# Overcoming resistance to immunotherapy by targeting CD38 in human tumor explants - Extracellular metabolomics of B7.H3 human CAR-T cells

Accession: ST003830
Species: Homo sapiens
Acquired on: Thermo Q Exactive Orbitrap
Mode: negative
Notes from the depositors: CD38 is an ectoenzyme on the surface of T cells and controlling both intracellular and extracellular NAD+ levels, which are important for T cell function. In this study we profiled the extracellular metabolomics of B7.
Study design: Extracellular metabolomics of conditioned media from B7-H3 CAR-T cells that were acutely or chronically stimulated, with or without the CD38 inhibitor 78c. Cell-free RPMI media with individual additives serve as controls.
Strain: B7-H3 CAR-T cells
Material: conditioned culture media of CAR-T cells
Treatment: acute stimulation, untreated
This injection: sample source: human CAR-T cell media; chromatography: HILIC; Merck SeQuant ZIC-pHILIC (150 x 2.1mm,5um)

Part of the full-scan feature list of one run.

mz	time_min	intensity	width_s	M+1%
246.964	8.51	7.1e5	7	-
245.125	8.51	6.3e5	6	-
193.815	8.51	6.1e5	5	-
244.966	8.51	6.0e5	6	-
301.077	8.51	5.1e5	7	-
172.072	8.51	4.9e5	10	-
176.817	8.51	4.5e5	9	-
192.988	8.53	1.4e6	8	-
163.018	8.53	1.2e6	11	-
136.891	8.53	9.7e5	11	-
351.054	8.53	9.2e5	7	-
321.044	8.53	8.8e5	11	-
222.998	8.53	6.4e5	8	-
371.028	8.53	6.2e5	8	-
239.003	8.55	2.8e6	10	-
341.018	8.55	2.5e6	8	-
271.066	8.55	2.0e6	8	-
349.038	8.55	1.7e6	7	27
233.047	8.55	1.3e6	7	-
189.021	8.55	1.2e6	11	-
161.026	8.55	1.1e6	8	-
91.040	8.55	1.0e6	7	-
277.037	8.55	9.4e5	11	-
238.007	8.55	8.3e5	10	-
343.033	8.55	7.0e5	10	-
317.108	8.55	6.3e5	7	-
331.088	8.55	4.7e5	6	-
222.980	8.55	4.6e5	13	-
292.056	8.55	4.5e5	8	-
292.072	8.55	4.2e5	7	-
162.968	8.55	4.2e5	6	-
418.995	8.55	4.1e5	6	-
329.072	8.57	3.0e6	9	14
299.061	8.57	3.0e6	8	-
203.036	8.57	1.3e6	8	-
247.026	8.57	9.4e5	9	-
76.970	8.57	8.3e5	7	-
163.034	8.57	7.8e5	14	-
264.932	8.57	5.6e5	6	-
76.763	8.57	5.4e5	8	-
266.001	8.57	4.7e5	10	-
163.080	8.57	4.6e5	10	-
293.068	8.59	2.4e6	8	-
262.061	8.59	2.3e6	8	21
266.998	8.59	1.4e6	15	-
220.983	8.59	1.2e6	13	-
449.074	8.59	9.5e5	8	-
317.031	8.59	8.9e5	13	-
135.021	8.59	7.0e5	9	-
343.051	8.59	3.8e5	13	-
75.008	8.61	2.7e6	13	-
315.093	8.61	2.1e6	6	-
363.037	8.61	1.7e6	9	-
447.061	8.61	1.4e6	6	-
386.089	8.61	1.3e6	6	-
419.066	8.61	1.1e6	5	-
335.063	8.61	1.1e6	10	-
290.056	8.61	1.1e6	7	-
467.101	8.61	9.8e5	5	-
325.058	8.61	7.8e5	7	-
231.031	8.61	5.2e5	6	-
427.052	8.61	5.1e5	7	-
138.875	8.61	5.1e5	8	-
233.077	8.61	5.0e5	15	-
155.034	8.61	4.3e5	13	-
127.021	8.61	3.6e5	8	-
343.088	8.63	3.1e6	7	-
134.894	8.63	3.0e6	16	-
147.030	8.63	2.0e6	14	-
189.040	8.63	1.9e6	10	-
531.136	8.63	1.1e6	3	-
213.051	8.63	1.0e6	7	-
477.068	8.63	8.4e5	6	-
188.056	8.63	7.5e5	8	-
105.008	8.63	6.8e5	10	-
362.041	8.63	5.1e5	11	-
305.032	8.63	4.9e5	15	-
135.894	8.63	4.5e5	14	-
122.024	8.63	3.3e5	8	-
280.103	8.65	2.7e6	10	-
369.120	8.65	1.8e6	6	-
171.029	8.65	1.5e6	33	-
215.066	8.65	1.2e6	16	-
539.122	8.65	1.0e6	5	-
185.009	8.65	7.3e5	15	-
162.040	8.65	6.8e5	26	-
449.028	8.65	6.4e5	7	-
330.051	8.65	5.9e5	6	-
263.040	8.65	5.6e5	9	-
199.024	8.65	5.2e5	14	-
257.030	8.65	5.1e5	10	-
91.028	8.65	4.4e5	23	-
262.056	8.66	2.8e6	7	-
275.053	8.66	1.7e6	21	-
279.072	8.66	1.5e6	20	-
217.082	8.66	1.3e6	9	-
138.019	8.66	8.5e5	16	-
507.055	8.66	8.2e5	11	-
447.031	8.66	6.9e5	6	-
275.088	8.66	6.9e5	13	-
175.024	8.66	6.1e5	7	-
132.867	8.66	5.7e5	17	-
292.066	8.66	5.0e5	7	-
205.035	8.66	4.3e5	8	-
245.077	8.68	2.5e6	8	-
131.035	8.68	1.9e6	11	-
200.019	8.68	1.6e6	11	-
318.010	8.68	1.6e6	13	-
403.081	8.68	1.6e6	24	28
471.078	8.68	8.6e5	8	-
190.071	8.68	6.4e5	8	-
115.040	8.68	4.9e5	14	-
202.035	8.68	3.6e5	8	-
261.072	8.70	2.8e6	11	-
320.062	8.70	1.9e6	13	16
361.006	8.70	8.5e5	18	-
328.061	8.70	7.0e5	11	-
244.045	8.70	5.9e5	8	-
246.056	8.70	5.7e5	20	-
203.103	8.70	5.4e5	11	-
402.085	8.70	4.5e5	9	-
189.051	8.72	1.5e6	14	-
282.033	8.72	1.1e6	11	-
160.025	8.72	1.1e6	17	-
228.064	8.72	1.0e6	16	-
309.046	8.72	9.9e5	7	-
317.062	8.72	9.5e5	8	-
292.103	8.72	6.7e5	7	-
130.889	8.72	5.6e5	11	-
359.119	8.72	4.3e5	7	-
110.024	8.72	4.2e5	8	-
180.066	8.72	3.6e5	7	-
85.029	8.74	1.4e6	11	-
156.030	8.74	1.1e6	19	-
326.064	8.76	1.8e6	11	-
332.067	8.76	1.1e6	11	-
128.892	8.76	7.8e5	9	-
162.049	8.76	6.9e5	9	-
286.911	8.76	6.0e5	8	-
126.019	8.76	5.3e5	21	-
291.035	8.78	1.3e6	6	-
145.060	8.78	1.1e6	10	-
145.023	8.78	1.1e6	9	-
112.999	8.80	2.0e6	16	-
222.991	8.80	1.6e6	8	-
178.051	8.80	1.5e6	19	-
208.934	8.80	1.5e6	17	-
128.030	8.80	1.3e6	10	-
285.025	8.80	1.2e6	19	-
210.932	8.80	7.9e5	9	-
273.072	8.80	7.0e5	24	-
366.072	8.80	5.5e5	10	-
112.988	8.80	4.4e5	14	-
140.035	8.80	4.4e5	19	-
88.004	8.82	2.9e6	22	-
857.852	8.82	1.1e6	10	-
234.061	8.82	9.9e5	25	-
178.975	8.82	6.7e5	10	-
108.902	8.82	6.0e5	18	-
170.045	8.82	5.4e5	17	-
214.012	8.82	5.3e5	7	-
196.985	8.84	2.7e6	13	-
192.066	8.84	2.4e6	16	-
174.045	8.84	2.1e6	11	-
187.024	8.84	1.8e6	10	-
176.042	8.84	1.6e6	13	-
151.026	8.84	1.4e6	18	-
116.035	8.84	1.1e6	23	-
280.049	8.84	1.0e6	11	-
755.977	8.84	1.0e6	7	80
198.982	8.84	9.1e5	13	-
129.032	8.84	9.0e5	13	-
102.019	8.84	7.4e5	16	-
157.008	8.84	4.4e5	15	-
215.049	8.86	1.9e6	21	-
72.943	8.86	1.7e6	11	-
166.009	8.86	1.4e6	13	-
142.051	8.86	1.3e6	37	-
154.998	8.86	1.2e6	15	-
111.008	8.86	1.0e6	17	-
154.014	8.86	9.8e5	16	-
144.066	8.86	8.4e5	22	-
126.998	8.86	5.4e5	15	-
214.947	8.87	2.4e6	17	-
534.218	8.87	1.7e6	5	-
215.119	8.87	1.6e6	15	-
293.051	8.87	1.6e6	31	-
275.040	8.87	1.4e6	28	-
391.032	8.87	1.4e6	6	-
801.834	8.87	1.4e6	13	146
231.051	8.87	1.3e6	11	-
125.001	8.87	1.1e6	16	-
155.059	8.87	1.1e6	14	-
216.943	8.87	8.6e5	17	-
213.017	8.87	7.7e5	19	-
405.079	8.87	6.2e5	23	-
217.064	8.87	5.8e5	14	-
137.024	8.87	5.5e5	10	-
96.922	8.87	5.3e5	25	-
172.097	8.87	4.1e5	14	-
